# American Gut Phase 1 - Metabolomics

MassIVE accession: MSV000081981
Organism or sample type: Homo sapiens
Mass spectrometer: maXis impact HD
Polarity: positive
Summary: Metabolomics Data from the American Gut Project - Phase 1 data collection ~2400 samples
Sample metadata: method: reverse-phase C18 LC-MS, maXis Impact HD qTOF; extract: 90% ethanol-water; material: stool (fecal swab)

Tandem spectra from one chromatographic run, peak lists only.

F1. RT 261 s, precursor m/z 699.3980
407.215   1000, 282.134   312, 408.221   273, 174.091   227, 379.228   168, 264.121   100, 335.199   98, 222.113   96, 548.537   94, 156.947   92, 280.120   92, 255.141   85, 347.196   83, 81.034   74, 389.201   74, 205.114   72, 224.151   72, 204.994   70, 126.053   68, 262.769   68, 573.264   68, 186.946   65, 269.941   65, 283.134   65, 390.128   65, 433.197   63, 529.358   63, 98.980   61, 303.165   61, 411.490   61, 604.033   61, 179.027   57, 208.929   57, 453.528   57, 458.241   57, 348.202   55

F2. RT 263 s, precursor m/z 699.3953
407.216   1000, 282.133   413, 681.374   187, 408.220   177, 264.122   171, 254.137   148, 348.201   148, 222.112   141, 389.208   141, 336.209   125, 696.873   121, 82.944   118, 299.175   118, 526.827   118, 643.192   118, 540.946   111, 168.103   105, 697.379   105, 594.987   102, 475.124   98, 539.321   98, 693.390   98, 136.929   95, 208.132   95, 407.016   95, 692.775   95, 143.106   92, 166.090   92, 294.185   92, 427.166   92, 566.636   92, 187.031   89, 282.101   89, 304.175   89, 618.997   89, 208.096   85

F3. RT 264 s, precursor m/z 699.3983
407.217   1000, 408.221   401, 210.111   325, 282.132   274, 264.126   220, 192.107   113, 325.194   111, 347.209   111, 322.209   105, 321.228   99, 175.097   86, 127.076   76, 309.180   70, 280.120   68, 399.155   68, 89.062   66, 220.093   66, 131.959   64, 379.227   64, 476.116   64, 385.135   62, 390.213   62, 446.255   62, 400.671   60, 173.104   58, 254.135   58, 607.027   58, 609.676   58, 622.026   58, 691.723   58, 194.116   56, 222.097   56, 248.110   56, 132.083   53, 339.160   53, 262.147   51

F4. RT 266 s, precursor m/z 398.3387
398.340   1000, 396.327   173, 356.998   54, 133.066   52, 367.004   51, 381.964   38, 168.974   36, 310.104   34, 163.115   33, 348.218   30, 373.970   29, 240.185   27, 249.092   27, 332.318   26, 363.381   26, 365.169   26, 377.005   26, 164.141   25, 228.910   25, 126.090   24, 234.151   24, 259.101   22, 276.096   22, 297.078   22, 378.269   22, 229.917   21, 254.023   20, 297.167   20, 380.235   20, 301.202   19, 329.956   19, 223.989   17, 270.902   17, 395.965   17, 115.962   15

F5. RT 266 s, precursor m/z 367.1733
367.176   1000, 132.010   248, 225.150   168, 307.150   153, 133.012   135, 91.059   119, 246.149   116, 247.129   116, 340.872   113, 365.193   113, 309.146   104, 138.931   101, 170.034   101, 83.087   98, 163.076   98, 322.161   98, 164.114   92, 249.127   86, 332.242   86, 161.130   83, 191.063   83, 155.032   80, 349.232   80, 126.094   76, 365.136   76, 152.068   73, 312.912   73, 182.038   70, 308.149   70, 119.076   64, 171.006   64, 218.049   64, 291.196   64, 147.116   61, 349.001   61, 306.946   58

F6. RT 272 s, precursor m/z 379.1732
379.172   1000, 361.278   107, 319.148   102, 121.101   78, 199.111   78, 321.168   78, 344.048   78, 151.986   68, 86.097   65, 169.122   65, 95.058   61, 345.276   57, 377.103   57, 84.961   55, 241.169   55, 377.179   53, 91.055   52, 202.979   50, 181.155   48, 227.927   48, 248.148   48, 377.143   48, 262.182   46, 377.233   46, 97.990   44, 185.004   44, 301.170   44, 319.112   44, 335.065   44, 354.006   44, 130.996   42, 154.001   42, 163.143   42, 246.908   42, 359.223   42, 374.012   42

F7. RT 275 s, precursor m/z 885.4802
443.245   1000, 444.245   387, 389.213   160, 445.252   79, 223.113   62, 379.234   58, 425.235   58, 407.225   57, 185.098   54, 363.230   50, 201.125   47, 229.094   46, 245.154   45, 408.236   45, 737.360   45, 213.092   43, 390.210   43, 856.606   42, 590.380   37, 189.059   35, 271.129   35, 796.840   35, 294.162   33, 215.073   32, 133.067   31, 173.097   31, 191.149   31, 235.110   31, 257.053   31, 380.236   31, 450.186   31, 885.491   31, 147.044   30, 170.021   30, 267.173   30, 283.136   30

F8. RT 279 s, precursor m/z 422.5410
377.015   1000, 149.012   871, 131.002   553, 167.027   406, 223.046   359, 386.029   353, 246.916   247, 287.045   235, 147.121   206, 395.185   206, 100.993   188, 279.221   182, 311.980   171, 331.859   159, 121.097   153, 188.076   153, 272.210   153, 393.964   153, 245.937   147, 373.960   147, 390.011   141, 418.313   135, 363.035   129, 129.054   124, 185.947   124, 302.086   124, 308.743   124, 413.973   124, 227.204   118, 231.057   118, 171.018   112, 248.154   112, 395.970   112, 226.938   106, 337.023   106, 289.928   94

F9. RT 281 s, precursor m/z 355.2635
355.268   1000, 145.109   177, 199.153   177, 239.178   170, 161.133   152, 197.134   152, 173.130   149, 247.158   142, 201.163   121, 187.019   118, 123.117   111, 125.097   111, 244.128   111, 135.113   107, 141.097   107, 172.142   107, 216.055   104, 285.181   104, 274.062   97, 353.689   93, 287.195   90, 185.131   86, 79.053   83, 149.023   80, 214.138   80, 122.104   76, 293.225   76, 171.040   73, 211.151   73, 81.066   66, 171.943   66, 176.941   66, 223.204   66, 272.038   66, 337.255   66, 249.175   62

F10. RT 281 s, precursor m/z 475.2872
475.289   1000, 473.257   78, 356.348   76, 201.166   74, 429.286   72, 169.106   64, 140.074   62, 439.043   62, 459.313   61, 160.040   59, 304.186   59, 379.699   59, 401.153   59, 472.290   57, 206.940   55, 369.984   55, 415.085   55, 138.027   53, 174.076   53, 181.119   53, 429.134   51, 440.141   51, 126.045   47, 337.271   47, 159.117   45, 335.125   45, 430.271   45, 201.038   44, 292.175   44, 319.114   44, 126.102   42, 135.070   42, 177.021   42, 303.030   40, 422.069   40, 211.063   38

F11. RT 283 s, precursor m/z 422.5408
377.026   1000, 131.000   964, 149.010   917, 386.023   750, 112.987   536, 212.916   476, 373.181   452, 385.476   452, 86.979   440, 308.707   428, 395.970   405, 276.148   393, 306.368   393, 303.158   333, 289.916   322, 391.983   322, 415.993   322, 320.952   298, 415.953   298, 331.946   286, 123.114   274, 246.929   274, 379.980   274, 136.118   262, 215.180   262, 209.914   250, 252.061   250, 332.960   250, 227.052   238, 399.023   238, 303.196   226, 329.155   226, 347.130   226, 270.914   214, 418.109   214, 167.024   202

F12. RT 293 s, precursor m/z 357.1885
357.190   1000, 355.253   122, 175.077   110, 161.142   104, 261.185   98, 293.976   98, 247.003   91, 312.175   91, 229.197   82, 187.066   76, 355.212   76, 247.242   67, 230.115   64, 117.061   61, 213.107   58
